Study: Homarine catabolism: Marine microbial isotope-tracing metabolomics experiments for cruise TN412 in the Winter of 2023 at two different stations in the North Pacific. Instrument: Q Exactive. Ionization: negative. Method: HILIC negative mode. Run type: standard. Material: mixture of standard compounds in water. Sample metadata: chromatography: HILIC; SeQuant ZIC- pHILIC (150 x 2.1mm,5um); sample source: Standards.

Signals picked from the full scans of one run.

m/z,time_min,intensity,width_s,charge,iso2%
61.002,5.22,1.3e5,5,-,-
199.170,5.22,4.9e4,27,-,-
350.072,5.22,4.8e4,23,-,-
311.169,5.22,4.6e4,9,-,-
77.968,5.24,4.2e4,5,-,-
288.072,5.25,1.4e5,30,-,-
164.065,5.25,4.6e4,12,-,-
115.039,5.25,4.2e4,5,-,-
146.965,5.27,4.1e4,8,-,-
80.916,5.27,4.0e4,10,-,-
61.027,5.33,7.6e4,9,-,-
66.008,5.35,3.4e5,6,-,-
134.071,5.35,2.5e5,5,-,-
108.019,5.35,1.8e5,12,-,-
150.030,5.35,7.9e4,3,-,-
109.051,5.35,6.7e4,9,-,-
96.044,5.35,6.4e4,12,-,-
200.057,5.35,5.9e4,9,-,-
237.089,5.35,5.1e4,19,-,-
71.013,5.35,4.4e4,15,-,-
199.062,5.35,4.3e4,8,-,-
188.057,5.36,1.0e5,19,-,-
196.062,5.36,7.0e4,31,-,-
230.105,5.36,6.3e4,10,-,-
72.008,5.36,5.2e4,11,-,-
112.051,5.36,4.8e4,8,-,-
394.002,5.38,1.3e5,7,-,-
114.935,5.38,6.0e4,38,-,-
152.032,5.38,5.7e4,23,-,-
126.877,5.38,4.3e4,7,-,-
188.939,5.39,1.5e5,24,-,-
446.640,5.39,4.5e4,6,-,-
85.028,5.41,1.6e5,230,-,-
162.959,5.41,1.3e5,38,-,-
444.643,5.41,6.5e4,11,-,-
87.008,5.41,4.8e4,9,-,-
276.799,5.42,2.4e5,7,-,-
226.830,5.42,1.1e5,7,-,-
79.029,5.42,8.6e4,16,-,-
149.082,5.42,7.0e4,17,-,-
151.050,5.42,5.4e4,7,-,-
380.714,5.44,2.4e5,10,-,-
316.739,5.44,1.2e5,15,-,-
294.904,5.44,6.5e4,19,-,-
212.132,5.44,5.8e4,58,-,-
228.932,5.45,1.2e5,35,-,-
94.040,5.45,1.0e5,6,-,-
84.027,5.45,8.5e4,20,-,-
123.019,5.45,6.8e4,13,-,-
115.050,5.45,5.9e4,11,-,-
90.009,5.47,3.1e5,14,-,-
121.040,5.47,2.0e5,6,-,-
146.035,5.47,1.3e5,5,-,-
164.082,5.47,1.0e5,13,-,-
134.059,5.47,1.0e5,4,-,-
199.170,5.47,4.9e4,28,-,-
69.008,5.48,2.0e5,7,-,-
149.054,5.48,5.2e4,14,-,-
74.024,5.50,2.7e5,43,-,-
211.882,5.50,1.2e5,5,-,-
206.046,5.50,7.8e4,20,-,-
334.896,5.50,5.5e4,11,-,-
166.957,5.50,5.4e4,27,-,-
443.644,5.50,4.8e4,10,-,-
61.027,5.51,7.2e4,32,-,-
154.086,5.51,7.1e4,16,-,-
214.081,5.54,1.4e5,18,-,-
189.089,5.54,4.4e4,7,-,-
90.009,5.56,3.5e5,5,-,-
186.078,5.56,3.5e5,7,1,-
146.071,5.56,3.5e5,7,-,-
144.056,5.56,3.3e5,13,-,-
96.056,5.56,3.2e5,7,-,-
138.066,5.56,3.0e5,7,-,-
177.078,5.56,3.0e5,6,-,-
172.062,5.56,2.9e5,7,-,-
162.066,5.56,2.8e5,14,-,-
121.040,5.56,2.6e5,6,-,-
108.056,5.56,2.6e5,7,-,-
149.046,5.56,2.6e5,6,-,-
198.078,5.56,2.4e5,6,-,-
89.013,5.56,2.4e5,8,-,-
97.040,5.56,2.2e5,6,-,-
116.024,5.56,2.2e5,7,-,-
93.008,5.56,2.2e5,6,-,-
161.082,5.56,2.1e5,6,-,-
160.051,5.56,2.0e5,6,-,-
189.078,5.56,2.0e5,7,-,-
119.060,5.56,1.8e5,7,-,-
187.062,5.56,1.8e5,6,-,-
146.035,5.56,1.6e5,7,-,-
202.073,5.56,1.6e5,6,-,-
216.089,5.56,1.6e5,5,-,-
184.062,5.56,1.6e5,4,-,-
104.024,5.56,1.5e5,6,-,-
76.987,5.56,1.5e5,6,-,-
123.067,5.56,1.5e5,6,-,-
200.094,5.56,1.5e5,7,-,-
174.078,5.56,1.5e5,7,-,-
185.083,5.56,1.4e5,7,-,-
225.089,5.56,1.4e5,6,-,-
135.055,5.56,1.3e5,8,-,-
190.073,5.56,1.3e5,13,-,-
165.077,5.56,1.3e5,13,-,-
122.071,5.56,1.2e5,6,-,-
158.046,5.56,1.2e5,6,-,-
174.067,5.56,1.2e5,18,-,-
210.078,5.56,1.2e5,6,-,-
117.045,5.56,1.1e5,6,-,-
127.050,5.56,1.1e5,5,-,-
191.093,5.56,1.0e5,6,-,-
152.046,5.56,1.0e5,6,-,-
96.008,5.56,1.0e5,13,-,-
95.060,5.56,9.9e4,14,-,-
188.093,5.56,9.7e4,19,-,-
204.089,5.56,9.6e4,14,-,-
84.019,5.56,9.6e4,6,-,-
151.062,5.56,9.6e4,14,-,-
200.057,5.56,9.0e4,7,-,-
169.051,5.56,8.7e4,19,-,-
139.050,5.56,8.1e4,11,-,-
187.073,5.56,8.0e4,6,-,-
228.089,5.56,7.6e4,24,-,-
199.073,5.56,7.5e4,31,-,-
143.035,5.56,7.3e4,9,-,-
227.105,5.56,7.1e4,13,-,-
176.082,5.56,6.8e4,30,-,-
243.100,5.56,6.5e4,22,-,-
229.084,5.56,6.1e4,19,-,-
152.082,5.56,5.4e4,5,-,-
237.089,5.56,5.3e4,10,-,-
149.071,5.56,5.0e4,11,-,-
255.100,5.56,4.9e4,12,-,-
119.048,5.56,4.7e4,34,-,-
178.073,5.56,4.5e4,10,-,-
182.046,5.56,4.3e4,10,-,-
199.062,5.56,4.3e4,13,-,-
116.034,5.56,4.2e4,13,-,-
135.067,5.57,2.4e5,8,-,-
108.019,5.57,2.0e5,6,-,-
148.062,5.57,1.9e5,27,-,-
61.115,5.57,1.8e5,15,-,-
125.035,5.57,1.7e5,20,-,-
160.062,5.57,1.6e5,6,-,-
173.046,5.57,1.4e5,8,-,-
98.035,5.57,1.3e5,6,-,-
213.089,5.57,1.2e5,6,-,-
137.046,5.57,1.0e5,4,-,-
156.056,5.57,9.9e4,9,-,-
150.030,5.57,9.2e4,7,-,-
218.104,5.57,9.1e4,4,-,-
119.035,5.57,8.9e4,5,-,-
85.040,5.57,8.4e4,20,-,-
149.082,5.57,8.3e4,4,-,-
72.992,5.57,7.9e4,4,-,-
178.061,5.57,7.4e4,6,-,-
201.089,5.57,7.0e4,8,-,-
191.057,5.57,6.8e4,19,-,-
230.105,5.57,6.3e4,23,-,-
193.073,5.57,5.7e4,10,-,-
61.004,5.57,5.5e4,10,-,-
139.062,5.57,5.3e4,6,-,-
112.051,5.57,5.1e4,7,-,-
164.057,5.57,4.7e4,12,-,-
99.055,5.57,4.2e4,24,-,-
135.038,5.57,4.1e4,6,-,-
97.003,5.61,4.4e4,13,-,-
311.169,5.61,4.4e4,7,-,-
61.001,5.62,2.8e5,5,-,-
146.965,5.62,2.3e5,10,-,-
63.991,5.62,4.9e4,11,-,-
170.996,5.64,5.7e4,22,-,-
61.017,5.67,2.2e5,7,-,-
179.997,5.67,7.4e4,13,-,-
211.912,5.67,5.9e4,14,-,-
87.008,5.67,5.7e4,24,-,-
164.046,5.70,7.7e4,9,-,-
134.046,5.71,3.0e5,14,-,-
84.044,5.71,1.6e5,13,-,-
211.073,5.71,7.5e4,24,-,-
125.071,5.71,6.4e4,11,-,-
72.008,5.71,6.3e4,14,-,-
96.044,5.71,6.0e4,18,-,-
146.054,5.71,5.0e4,16,-,-
82.048,5.71,5.0e4,14,-,-
229.084,5.71,4.8e4,5,-,-
179.093,5.71,4.7e4,6,-,-
171.138,5.73,4.8e4,9,-,-
213.074,5.74,2.0e5,19,-,-
283.630,5.74,4.1e4,67,-,-
250.996,5.76,5.6e4,6,-,-
116.933,5.76,4.0e4,6,-,-
141.001,5.77,1.2e5,136,-,-
119.035,5.77,5.6e4,8,-,-
176.093,5.77,4.8e4,8,-,-
294.904,5.79,4.2e4,9,-,-
176.057,5.82,4.1e4,9,-,-
61.017,5.85,3.3e5,5,-,-
95.979,5.85,1.5e5,142,-,-
227.992,5.85,1.1e5,26,-,-
167.017,5.85,5.6e4,13,-,-
129.091,5.85,5.5e4,89,-,-
106.980,5.85,5.4e4,23,-,-
212.236,5.85,5.3e4,15,-,-
93.018,5.85,5.3e4,16,-,-
184.007,5.85,4.7e4,48,-,-
398.990,5.87,5.1e4,5,-,-
227.202,5.87,4.2e4,17,-,-
293.964,5.88,9.8e4,14,-,-
77.968,5.88,3.9e4,17,-,-
333.957,5.90,5.7e4,21,-,-
148.112,5.90,4.3e4,21,-,-
61.036,5.91,7.6e4,64,-,-
355.025,5.91,6.5e4,15,-,-
61.027,5.93,6.7e4,5,-,-
119.035,5.94,6.0e4,10,-,-
126.904,5.96,3.6e5,21,-,-
134.046,5.96,1.8e5,12,-,-
166.061,5.96,7.7e4,7,-,-
151.050,5.96,5.8e4,7,-,-
110.071,5.96,4.8e4,8,-,-
71.013,5.99,5.1e4,20,-,-
83.043,5.99,4.0e4,7,-,-
224.094,5.99,3.9e4,7,-,-
167.017,6.00,5.1e4,16,-,-
126.030,6.00,4.7e4,10,-,-
94.003,6.00,4.2e4,12,-,-
139.061,6.00,4.1e4,9,-,-
159.030,6.00,4.1e4,8,-,-
142.050,6.03,6.4e4,33,-,-
211.912,6.03,5.0e4,19,-,-
211.278,6.03,3.9e4,9,-,-
61.017,6.05,1.9e5,11,-,-
72.992,6.05,4.5e4,14,-,-
165.041,6.08,4.5e4,14,-,-
473.283,6.10,4.4e4,55,-,-
107.049,6.11,4.5e4,24,-,-
148.112,6.11,3.9e4,11,-,-
122.966,6.14,1.6e5,32,-,-
201.089,6.14,6.6e4,44,-,-
115.039,6.14,4.4e4,38,-,-
187.098,6.14,4.4e4,38,-,-
311.169,6.14,4.0e4,8,-,-
61.002,6.16,2.8e5,8,-,-
134.046,6.16,1.4e5,6,-,-
281.997,6.19,6.2e4,4,-,-
146.071,6.20,2.5e5,54,-,-
225.089,6.20,1.3e5,24,-,-
213.089,6.20,1.1e5,40,-,-
61.027,6.20,6.3e4,21,-,-
172.051,6.20,4.7e4,7,-,-
160.087,6.20,4.4e4,17,-,-
203.093,6.22,9.2e4,34,-,-
199.073,6.22,8.2e4,54,-,-
230.105,6.22,6.9e4,13,-,-
125.071,6.22,6.3e4,53,-,-
200.057,6.22,6.1e4,75,-,-
216.025,6.22,5.0e4,18,-,-
224.094,6.22,4.6e4,5,-,-
187.081,6.22,4.3e4,21,-,-
107.060,6.22,4.3e4,19,-,-
90.009,6.23,3.3e5,24,-,-
135.055,6.23,1.7e5,46,-,-
176.082,6.23,9.0e4,26,-,-
196.062,6.23,7.6e4,16,-,-
119.048,6.23,6.0e4,52,-,-
159.030,6.23,5.9e4,18,-,-
189.089,6.23,5.0e4,20,-,-
170.046,6.23,4.8e4,15,-,-
218.068,6.23,4.4e4,9,-,-
107.024,6.25,3.4e5,51,-,-
175.062,6.25,3.2e5,44,-,-
97.040,6.25,2.8e5,24,-,-
144.056,6.25,2.7e5,45,-,-
189.078,6.25,2.6e5,25,-,-
89.013,6.25,2.3e5,24,-,-
108.019,6.25,2.3e5,43,-,-
172.062,6.25,2.2e5,36,-,-
93.008,6.25,2.1e5,36,-,-
116.024,6.25,2.0e5,44,-,-
133.040,6.25,1.9e5,10,-,-
162.078,6.25,1.9e5,24,-,-
161.046,6.25,1.5e5,24,-,-
160.051,6.25,1.4e5,36,-,-
216.089,6.25,1.4e5,27,-,-
119.024,6.25,1.4e5,25,-,-
210.078,6.25,1.2e5,24,-,-
137.035,6.25,1.1e5,37,-,-
183.067,6.25,1.0e5,34,-,-
191.093,6.25,9.9e4,47,-,-
95.060,6.25,8.6e4,37,-,-
147.030,6.25,8.2e4,8,-,-
112.051,6.25,8.2e4,5,-,-
211.073,6.25,8.2e4,24,-,-
155.035,6.25,7.6e4,25,-,-
158.035,6.25,7.5e4,14,-,-
143.035,6.25,7.2e4,9,-,-
93.045,6.25,6.8e4,36,-,-
138.030,6.25,6.7e4,18,-,-
178.073,6.25,6.6e4,44,-,-
119.035,6.25,6.6e4,40,-,-
110.071,6.25,6.4e4,7,-,-
199.062,6.25,5.1e4,14,-,-
180.077,6.25,5.0e4,10,-,-
179.093,6.25,4.8e4,16,-,-
192.089,6.25,4.8e4,34,-,-
197.083,6.25,4.1e4,18,-,-
139.061,6.25,3.9e4,5,-,-
67.029,6.26,2.5e5,25,-,-
108.056,6.26,2.4e5,36,-,-
135.067,6.26,2.2e5,44,-,-
125.035,6.26,1.4e5,28,-,-
94.029,6.26,1.3e5,15,-,-
84.019,6.26,1.3e5,39,-,-
113.035,6.26,1.3e5,24,-,-
98.035,6.26,1.1e5,17,-,-
166.062,6.26,7.6e4,10,-,-
112.039,6.26,5.9e4,44,-,-
71.013,6.26,5.1e4,15,-,-
154.061,6.26,5.0e4,43,-,-
114.935,6.26,4.5e4,34,-,-
164.057,6.26,4.3e4,6,-,-
126.030,6.26,4.1e4,5,-,-
92.049,6.28,1.6e5,31,-,-
93.019,6.28,4.2e4,6,-,-
240.100,6.28,3.9e4,17,-,-
77.968,6.29,3.9e4,7,-,-
115.039,6.31,4.8e4,5,-,-
239.140,6.32,7.3e4,39,-,-
136.039,6.34,2.6e5,23,-,-
73.028,6.35,1.7e5,27,-,-
94.040,6.35,1.1e5,35,-,-
125.054,6.35,5.3e4,24,-,-
152.082,6.35,5.0e4,28,-,-
162.066,6.37,2.9e5,45,-,-
177.078,6.37,2.7e5,45,-,-
173.082,6.37,2.4e5,25,-,-
119.060,6.37,1.7e5,18,-,-
202.073,6.37,1.5e5,44,-,-
140.046,6.37,1.1e5,10,-,-
133.059,6.37,1.1e5,30,-,-
142.040,6.37,9.6e4,12,-,-
187.073,6.37,8.3e4,25,-,-
99.055,6.37,5.9e4,35,-,-
215.093,6.37,5.4e4,18,-,-
66.017,6.37,5.4e4,14,-,-
242.105,6.37,5.3e4,34,-,-
132.019,6.37,5.2e4,35,-,-
137.054,6.37,4.7e4,7,-,-
212.016,6.37,4.7e4,11,-,-
103.029,6.37,4.4e4,27,-,-
185.083,6.38,1.3e5,44,-,-
252.100,6.38,4.0e4,21,-,-
164.082,6.40,1.2e5,56,-,-
191.057,6.40,6.3e4,45,-,-
293.176,6.40,5.8e4,87,-,-
165.041,6.40,4.4e4,14,-,-
226.073,6.40,4.1e4,7,-,-
108.044,6.40,4.0e4,15,-,-
176.093,6.41,5.0e4,13,-,-
158.054,6.41,4.2e4,22,-,-
96.044,6.43,4.9e4,51,-,-
131.060,6.43,4.7e4,21,-,-
73.016,6.43,4.6e4,14,-,-
149.054,6.43,4.5e4,38,-,-
61.003,6.44,6.2e4,5,-,-
76.987,6.46,2.3e5,11,-,-
99.019,6.46,1.9e5,24,-,-
79.029,6.46,1.1e5,6,-,-
229.084,6.46,7.6e4,30,-,-
487.132,6.46,7.2e4,14,-,-
76.003,6.46,5.9e4,32,-,-
151.070,6.46,4.6e4,19,-,-
166.062,6.47,8.1e4,12,-,-
212.018,6.47,4.6e4,20,-,-
72.992,6.47,4.1e4,59,-,-
213.074,6.49,1.7e5,11,-,-
112.022,6.49,1.4e5,17,-,-
61.986,6.49,5.3e4,11,-,-
238.128,6.49,5.1e4,34,-,-
305.037,6.50,1.1e5,22,-,-
211.912,6.50,6.9e4,10,-,-
72.008,6.50,5.7e4,53,-,-
61.017,6.52,3.4e5,5,-,-
306.058,6.52,3.1e5,23,-,-
241.084,6.52,7.2e4,11,-,-
121.040,6.53,2.5e5,44,-,-
119.060,6.53,1.5e5,25,-,-
201.078,6.53,1.1e5,19,-,-
139.050,6.53,8.8e4,15,-,-
146.046,6.53,6.0e4,32,-,-
159.030,6.53,5.6e4,19,-,-
223.073,6.53,4.1e4,24,-,-
179.093,6.53,4.1e4,8,-,-
158.072,6.55,1.3e5,5,-,-
123.067,6.55,1.1e5,31,-,-
115.029,6.55,8.6e4,48,-,-
228.089,6.55,8.2e4,33,-,-
178.061,6.55,7.3e4,44,-,-
239.105,6.55,6.9e4,31,-,-
